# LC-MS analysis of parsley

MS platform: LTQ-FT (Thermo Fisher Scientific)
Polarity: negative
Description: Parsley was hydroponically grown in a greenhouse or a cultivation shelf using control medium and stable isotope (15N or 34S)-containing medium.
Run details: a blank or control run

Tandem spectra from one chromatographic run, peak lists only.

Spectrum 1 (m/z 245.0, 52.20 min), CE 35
181.0=100 | 227.1=21 | 201.1=11 | 185.1=11 | 183.1=5 | 209.1=2

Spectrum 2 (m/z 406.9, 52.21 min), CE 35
311.0=100 | 360.2=30 | 388.6=27 | 389.3=22 | 361.0=14 | 371.2=13 | 363.7=11 | 293.1=9
370.2=8 | 368.4=7 | 335.4=6 | 313.2=6 | 309.2=6 | 349.3=5

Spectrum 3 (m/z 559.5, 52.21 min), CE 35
475.0=100 | 559.7=81 | 541.8=80 | 488.0=46 | 532.1=40 | 513.1=35 | 487.1=31 | 515.6=26
501.2=23 | 463.4=20 | 462.2=17 | 295.2=11 | 350.0=9 | 384.1=7

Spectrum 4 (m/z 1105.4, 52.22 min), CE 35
1086.1=100 | 1011.4=62 | 1066.3=61 | 1087.5=29 | 1091.3=11

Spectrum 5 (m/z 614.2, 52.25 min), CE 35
567.5=100 | 570.3=98 | 591.2=74 | 605.3=50 | 597.0=50 | 551.2=44 | 533.2=38 | 583.6=35
609.0=34 | 576.5=34 | 595.7=34 | 523.2=31 | 519.7=30 | 524.9=30

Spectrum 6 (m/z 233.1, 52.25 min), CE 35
215.1=100 | 217.1=2

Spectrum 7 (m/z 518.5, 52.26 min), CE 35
482.3=100 | 500.2=74 | 481.1=43 | 483.4=42 | 461.1=33 | 511.9=32 | 455.6=31 | 472.0=31
432.3=31 | 480.2=29 | 473.2=29 | 450.3=24 | 404.9=23 | 475.1=23

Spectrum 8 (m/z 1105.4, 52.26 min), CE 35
1086.2=100 | 1092.5=10

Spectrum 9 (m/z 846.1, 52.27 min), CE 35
811.7=100 | 829.1=60 | 827.8=44 | 837.3=42 | 610.0=36

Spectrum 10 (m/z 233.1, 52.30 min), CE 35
215.1=100 | 217.1=3 | 233.2=3

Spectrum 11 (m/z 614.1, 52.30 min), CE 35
590.5=100 | 595.8=96 | 567.3=35 | 549.7=33 | 570.5=27 | 538.9=26 | 419.5=23 | 546.0=20
577.8=19 | 502.9=17 | 426.4=15 | 478.9=13 | 568.0=11 | 465.5=10

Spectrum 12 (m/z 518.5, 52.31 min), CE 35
482.3=100 | 509.9=61 | 458.9=36 | 500.0=36 | 475.2=34 | 446.2=29 | 418.3=24 | 422.7=24
436.6=22 | 428.9=20 | 500.8=17 | 472.4=16 | 455.2=16 | 471.8=15

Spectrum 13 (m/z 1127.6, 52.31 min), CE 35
981.0=100 | 1109.5=43 | 1017.8=9

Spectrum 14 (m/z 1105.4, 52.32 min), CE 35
1078.1=100 | 1047.8=30 | 1086.0=25

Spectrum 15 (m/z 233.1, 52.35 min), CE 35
215.1=100 | 217.2=3

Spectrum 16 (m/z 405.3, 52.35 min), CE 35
359.3=100 | 341.3=27 | 387.1=10 | 370.1=8 | 369.2=6 | 361.4=4 | 381.5=4 | 330.5=4
304.4=3 | 385.3=3 | 389.8=3 | 245.3=3 | 262.9=3 | 293.1=2

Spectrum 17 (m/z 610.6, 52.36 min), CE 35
593.1=100 | 514.3=70 | 255.4=59 | 564.0=54 | 591.6=42 | 364.8=32 | 610.9=29 | 575.4=26
564.7=25 | 576.2=21 | 574.7=17 | 503.1=16 | 285.2=12 | 526.3=12

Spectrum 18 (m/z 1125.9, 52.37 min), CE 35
1088.4=100 | 1107.6=83 | 1111.5=42

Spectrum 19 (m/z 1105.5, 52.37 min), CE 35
1018.8=100 | 871.9=94 | 1075.1=88 | 1085.7=62 | 1066.1=38

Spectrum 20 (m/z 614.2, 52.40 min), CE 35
605.1=100 | 577.4=38 | 567.9=34 | 579.8=32 | 568.9=29 | 596.3=28 | 570.2=20 | 534.0=14
529.0=13 | 528.3=10 | 555.7=10

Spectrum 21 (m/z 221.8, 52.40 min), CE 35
203.9=100 | 221.8=15 | 205.2=9 | 193.8=7 | 177.2=4 | 153.1=3 | 181.0=3 | 162.8=3
159.2=2

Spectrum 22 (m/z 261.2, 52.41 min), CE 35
243.1=100 | 214.9=3 | 245.3=2

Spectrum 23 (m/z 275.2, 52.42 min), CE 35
257.2=100 | 229.1=5 | 259.0=3

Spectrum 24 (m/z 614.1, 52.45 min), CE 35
568.1=100 | 590.3=81 | 551.1=74 | 517.9=69 | 577.4=65 | 557.2=40 | 595.6=39 | 570.0=36
506.7=35 | 530.0=34 | 465.5=32 | 425.3=27 | 330.1=27 | 547.5=27

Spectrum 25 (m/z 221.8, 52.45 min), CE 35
203.8=100 | 177.9=11 | 221.7=10 | 175.9=4 | 205.0=3 | 174.1=3

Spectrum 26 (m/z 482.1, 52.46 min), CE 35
463.8=100 | 435.3=66 | 436.2=39 | 437.4=33 | 333.3=30 | 439.0=26 | 474.0=20 | 222.0=20
420.1=19 | 438.0=18 | 446.2=17 | 334.2=16 | 354.2=15 | 213.3=12

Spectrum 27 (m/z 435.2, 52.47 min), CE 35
416.7=100 | 388.8=81 | 389.5=50 | 339.1=39 | 418.2=34 | 426.3=28 | 399.5=28 | 283.4=28
292.8=25 | 371.3=22 | 334.9=18 | 253.0=18 | 391.2=16 | 131.0=16

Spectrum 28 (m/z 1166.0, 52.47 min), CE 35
1006.1=100 | 1147.1=41 | 1139.8=31 | 1082.6=18 | 1148.9=9 | 1109.4=5

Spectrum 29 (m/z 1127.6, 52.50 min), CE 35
1084.0=100 | 1072.6=91 | 1108.9=36

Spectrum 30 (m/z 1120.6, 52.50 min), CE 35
1100.2=100 | 1102.5=97 | 986.6=96 | 1103.2=25

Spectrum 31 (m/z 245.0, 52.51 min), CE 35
181.0=100 | 226.9=14 | 200.8=7 | 183.1=6 | 185.2=5 | 187.1=3 | 165.2=3

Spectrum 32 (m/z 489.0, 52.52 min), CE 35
381.1=100 | 471.6=7 | 470.9=7 | 453.5=6 | 342.3=4 | 482.1=4 | 445.6=3 | 467.6=3
458.9=3 | 417.2=3 | 420.9=3 | 353.1=2 | 329.0=2 | 432.0=2

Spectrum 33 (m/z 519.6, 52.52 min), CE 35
501.0=100 | 483.2=73 | 484.4=64 | 474.0=56 | 473.3=50 | 423.8=50 | 418.7=49 | 482.1=47
499.3=43 | 456.3=42 | 370.3=42 | 502.0=40 | 262.8=33 | 418.1=26

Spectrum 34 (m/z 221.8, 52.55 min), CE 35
203.8=100 | 221.9=14 | 177.2=11 | 205.0=8 | 177.8=6 | 179.9=5 | 185.7=2

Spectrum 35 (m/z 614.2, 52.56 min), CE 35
596.9=100 | 595.8=77 | 586.2=35 | 206.1=25 | 569.3=21 | 546.9=20 | 468.1=15 | 570.3=12
550.1=10 | 437.1=10 | 575.9=6 | 235.0=6 | 546.0=5 | 568.0=4

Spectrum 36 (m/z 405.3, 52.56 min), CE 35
359.3=100 | 341.5=16 | 369.2=8 | 386.9=8 | 355.4=5 | 385.8=4 | 311.2=3 | 342.2=3
331.0=3 | 379.2=3 | 343.2=2 | 337.0=2 | 203.3=2 | 255.1=2

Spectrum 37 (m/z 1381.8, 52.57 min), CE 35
1380.6=100

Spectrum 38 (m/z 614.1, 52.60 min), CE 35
524.0=100 | 567.8=99 | 595.8=68 | 561.5=58 | 570.4=44 | 255.1=43 | 585.4=41 | 538.0=41
545.9=41 | 476.1=40 | 534.4=38 | 596.8=38 | 555.6=31 | 518.2=28

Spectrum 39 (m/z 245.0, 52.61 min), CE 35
181.0=100 | 227.2=17 | 226.0=9 | 198.9=5 | 201.1=5 | 185.1=4 | 92.9=2 | 77.9=2
129.9=2 | 217.2=2

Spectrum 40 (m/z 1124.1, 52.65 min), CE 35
1124.5=100 | 1105.7=9

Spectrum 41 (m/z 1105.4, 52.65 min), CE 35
1040.5=100 | 623.8=87 | 1009.1=37 | 894.0=16 | 1087.3=9

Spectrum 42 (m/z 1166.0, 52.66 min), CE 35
1005.8=100 | 1066.1=94

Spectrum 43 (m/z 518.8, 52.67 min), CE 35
482.1=100 | 472.5=45 | 500.8=39 | 474.5=31 | 456.6=29 | 450.9=20 | 286.9=13 | 447.4=9
233.0=8 | 342.9=8 | 480.6=8 | 449.8=7 | 436.2=6 | 371.0=4

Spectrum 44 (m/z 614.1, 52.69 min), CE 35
567.8=100 | 570.0=53 | 596.0=52 | 604.7=27 | 320.1=26 | 530.0=22 | 551.9=19 | 461.9=18
597.2=16 | 397.1=10 | 580.4=7 | 594.4=7 | 483.2=6 | 565.7=6

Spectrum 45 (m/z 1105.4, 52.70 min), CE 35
1086.0=100 | 1061.5=47 | 1077.2=46 | 1066.1=39 | 743.9=32 | 710.1=31 | 682.2=26

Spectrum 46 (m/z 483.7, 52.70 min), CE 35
465.6=100 | 438.0=84 | 448.2=78 | 437.1=78 | 461.9=52 | 415.0=26 | 466.4=21 | 483.9=19
460.5=18 | 227.3=16 | 440.0=15 | 255.5=15 | 381.1=14 | 400.1=13

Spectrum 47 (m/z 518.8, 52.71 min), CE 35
482.4=100 | 473.3=86 | 483.2=84 | 446.0=78 | 455.3=66 | 501.0=65 | 510.0=42 | 393.2=42
391.2=38 | 400.8=36 | 265.1=33 | 419.7=28 | 450.8=27 | 281.2=27

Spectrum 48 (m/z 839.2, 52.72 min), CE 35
821.6=100 | 792.8=64 | 810.7=46 | 820.9=44 | 838.9=30 | 675.5=29 | 784.7=28 | 789.2=21
446.3=20 | 731.3=20 | 530.9=15 | 741.2=12 | 793.4=7 | 812.7=5

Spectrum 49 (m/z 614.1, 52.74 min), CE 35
567.7=100 | 596.5=89 | 411.3=58 | 533.6=50 | 595.6=39 | 466.1=37 | 604.3=35 | 582.2=31
517.7=27 | 529.8=19 | 571.4=18 | 613.9=18 | 446.4=18 | 597.3=17

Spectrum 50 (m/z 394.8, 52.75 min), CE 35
358.0=100 | 348.4=83 | 349.1=67 | 331.2=65 | 350.2=61 | 327.0=41 | 356.2=32 | 376.4=30
350.9=30 | 374.0=22 | 359.3=17 | 243.1=16 | 377.4=15 | 280.3=15

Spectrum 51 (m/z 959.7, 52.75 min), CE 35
941.6=100 | 959.5=94 | 927.0=78 | 897.2=52 | 856.9=25 | 915.6=20 | 940.0=12 | 916.3=11

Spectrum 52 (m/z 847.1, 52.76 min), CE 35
838.2=100 | 801.1=78 | 683.8=65 | 800.1=52 | 762.4=51 | 786.3=36 | 829.7=32 | 723.3=32
802.9=18

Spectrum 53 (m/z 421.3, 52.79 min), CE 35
375.3=100 | 357.4=32 | 403.5=25 | 315.4=23 | 404.2=22 | 275.5=15 | 377.6=15 | 384.2=9
270.9=8 | 345.2=8 | 358.0=8 | 361.2=8 | 281.4=6 | 382.9=6

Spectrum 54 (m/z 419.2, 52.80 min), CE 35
373.3=100 | 401.1=67 | 355.2=40 | 398.0=21 | 384.1=20 | 351.9=18 | 396.9=14 | 383.1=13
365.3=11 | 291.2=11 | 347.2=10 | 272.0=9 | 419.0=9 | 411.2=8

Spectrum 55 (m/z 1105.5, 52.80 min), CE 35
1086.1=100 | 997.3=48 | 986.8=46 | 1105.8=35

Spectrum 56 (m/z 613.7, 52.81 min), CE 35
590.9=100 | 594.7=76 | 596.5=61 | 567.3=56 | 593.8=48 | 517.7=32 | 375.2=32 | 548.9=31
551.1=27 | 549.9=27 | 590.0=26 | 419.0=24 | 605.4=23 | 496.4=22

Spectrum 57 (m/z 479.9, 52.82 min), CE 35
433.4=100 | 461.1=38 | 442.1=37 | 434.4=17 | 311.5=13 | 470.9=13 | 443.5=13 | 462.6=12
436.1=11 | 399.4=11 | 452.9=9 | 435.2=8 | 417.2=8 | 426.4=8

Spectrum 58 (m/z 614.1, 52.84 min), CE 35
546.1=100 | 569.9=92 | 557.0=64 | 469.1=59 | 556.1=51 | 567.6=45 | 571.5=44 | 559.7=42
591.3=26 | 595.3=23 | 580.8=19 | 593.9=17 | 568.4=15 | 283.2=10

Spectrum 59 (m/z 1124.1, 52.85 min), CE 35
1055.6=100 | 1114.6=98

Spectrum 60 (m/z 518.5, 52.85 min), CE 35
482.1=100 | 472.1=76 | 500.8=75 | 498.3=59 | 499.9=57 | 473.4=30 | 467.0=27 | 477.0=27
446.2=26 | 457.4=25 | 509.3=24 | 361.8=15 | 405.8=15 | 510.4=15

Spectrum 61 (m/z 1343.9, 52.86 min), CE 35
1326.0=100

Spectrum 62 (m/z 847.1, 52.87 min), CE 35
826.1=100 | 800.5=79 | 828.8=35 | 792.8=32 | 639.1=27 | 586.9=19 | 803.4=16 | 740.8=15
748.8=8 | 824.0=6

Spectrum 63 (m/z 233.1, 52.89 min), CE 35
215.1=100

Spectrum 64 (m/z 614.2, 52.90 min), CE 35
605.0=100 | 502.4=49 | 465.4=46 | 524.3=40 | 523.3=40 | 218.2=31 | 531.8=28 | 580.2=27
427.3=26 | 501.4=21 | 568.6=19 | 238.3=15 | 357.0=14 | 577.6=12

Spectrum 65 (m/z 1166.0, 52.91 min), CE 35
1006.0=100 | 394.3=10

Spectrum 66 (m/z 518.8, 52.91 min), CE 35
501.3=100 | 482.2=93 | 483.1=85 | 472.3=71 | 476.2=65 | 473.3=56 | 484.0=41 | 413.5=40
502.1=36 | 480.5=34 | 391.6=33 | 474.8=29 | 455.0=28 | 491.2=20

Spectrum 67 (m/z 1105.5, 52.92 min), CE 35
1065.9=100 | 1086.3=89

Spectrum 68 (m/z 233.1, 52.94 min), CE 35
215.1=100 | 217.1=2

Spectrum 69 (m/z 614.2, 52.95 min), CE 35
605.3=100 | 595.5=41 | 538.9=36 | 529.9=34 | 529.1=33 | 604.6=30 | 567.7=22 | 578.0=18
587.1=12 | 594.3=11 | 454.1=11 | 518.0=11 | 545.2=9 | 484.4=8

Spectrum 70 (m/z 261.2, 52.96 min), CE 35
243.2=100 | 214.9=3 | 243.9=3 | 245.3=2 | 217.0=2

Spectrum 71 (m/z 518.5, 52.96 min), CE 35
482.1=100 | 472.2=68 | 501.0=56 | 500.4=51 | 509.1=44 | 491.2=39 | 480.5=36 | 474.3=35
368.2=25 | 429.2=24 | 492.6=24 | 178.1=21 | 460.3=19 | 450.8=19

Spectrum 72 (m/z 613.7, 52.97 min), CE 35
591.7=100 | 551.7=71 | 604.5=68 | 567.1=50 | 596.1=50 | 596.8=41 | 594.9=31 | 581.4=30
516.9=28 | 569.4=26 | 431.0=21 | 506.2=20 | 573.0=17 | 556.4=17

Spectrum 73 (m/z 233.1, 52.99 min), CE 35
215.1=100 | 217.2=3

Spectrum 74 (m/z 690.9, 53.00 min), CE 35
644.5=100 | 645.7=99 | 663.4=82 | 654.6=68 | 672.7=65 | 681.7=20 | 575.2=17 | 690.7=15
598.9=14 | 554.8=13 | 547.2=12 | 608.2=11 | 418.4=7 | 647.7=6

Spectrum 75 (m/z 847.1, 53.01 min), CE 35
828.7=100 | 801.0=94 | 794.9=65 | 800.4=52 | 778.6=40 | 785.1=30 | 803.1=29 | 749.5=24
608.9=19 | 792.8=17 | 730.8=17 | 703.9=16 | 811.9=16 | 759.5=15

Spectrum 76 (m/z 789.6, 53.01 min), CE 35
771.8=100 | 697.7=68 | 708.9=67 | 775.3=59 | 773.1=40 | 715.1=30 | 704.4=28 | 743.3=24
599.1=11

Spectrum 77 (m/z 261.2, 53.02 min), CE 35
243.2=100 | 214.9=2 | 217.0=2

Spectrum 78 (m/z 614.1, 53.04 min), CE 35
613.9=100 | 577.9=64 | 595.9=61 | 596.8=52 | 601.7=45 | 548.8=42 | 517.6=36 | 529.8=30
583.7=25 | 514.8=24 | 479.7=23 | 563.1=17 | 370.5=16 | 595.2=15

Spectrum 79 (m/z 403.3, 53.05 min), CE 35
357.1=100 | 339.4=80 | 385.1=61 | 359.2=48 | 367.2=42 | 307.0=36 | 360.0=20 | 335.4=18
261.0=16 | 162.8=14 | 386.0=13 | 258.1=11 | 319.2=10 | 293.5=10

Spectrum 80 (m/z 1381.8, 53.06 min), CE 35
1342.3=100

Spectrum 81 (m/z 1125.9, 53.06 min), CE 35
1095.6=100 | 873.9=69

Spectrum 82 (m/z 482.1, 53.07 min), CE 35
459.0=100 | 463.6=75 | 435.6=68 | 446.0=35 | 314.4=28 | 464.8=26 | 436.4=20 | 383.1=19
349.0=18 | 451.5=17 | 367.5=14 | 284.1=13 | 438.9=12 | 438.1=12

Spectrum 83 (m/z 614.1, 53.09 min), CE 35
594.4=100 | 525.8=98 | 596.0=87 | 582.8=73 | 317.1=40 | 596.9=37 | 360.2=35 | 556.0=34
507.5=32 | 545.4=29 | 571.4=27 | 567.4=22 | 233.2=21 | 484.9=20

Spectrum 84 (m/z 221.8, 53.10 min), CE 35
203.8=100 | 205.3=9 | 221.9=9 | 194.0=3 | 178.0=3 | 185.6=3 | 151.0=2 | 207.1=2
150.2=2

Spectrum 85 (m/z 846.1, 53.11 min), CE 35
827.6=100 | 780.1=34 | 707.4=19 | 361.3=17 | 515.3=11 | 787.4=10 | 846.4=10 | 800.0=10
550.8=7 | 740.4=6

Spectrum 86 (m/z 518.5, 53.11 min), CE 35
482.1=100 | 501.0=54 | 382.2=29 | 475.1=27 | 472.2=25 | 498.8=22 | 430.1=19 | 421.9=17
518.7=15 | 423.2=15 | 402.3=12 | 432.5=12 | 370.2=11 | 417.0=11

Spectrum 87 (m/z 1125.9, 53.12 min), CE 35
991.0=100 | 1107.4=57

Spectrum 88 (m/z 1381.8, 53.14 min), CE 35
1365.1=100

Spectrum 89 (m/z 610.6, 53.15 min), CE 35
592.0=100 | 262.3=52 | 587.0=51 | 514.4=50 | 592.7=44 | 567.0=43 | 568.6=42 | 593.4=42
510.4=37 | 558.1=35 | 565.0=24 | 409.4=23 | 553.9=20 | 585.5=17

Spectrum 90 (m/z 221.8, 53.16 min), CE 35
203.8=100 | 178.0=8 | 221.8=5 | 177.2=4 | 205.1=4 | 185.8=3 | 164.8=3 | 160.1=2

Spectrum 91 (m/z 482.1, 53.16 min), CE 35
463.7=100 | 435.9=74 | 397.1=62 | 235.0=57 | 438.2=55 | 474.1=40 | 334.2=39 | 439.4=37
407.3=33 | 403.3=28 | 451.9=27 | 386.4=27 | 455.9=24 | 437.2=23
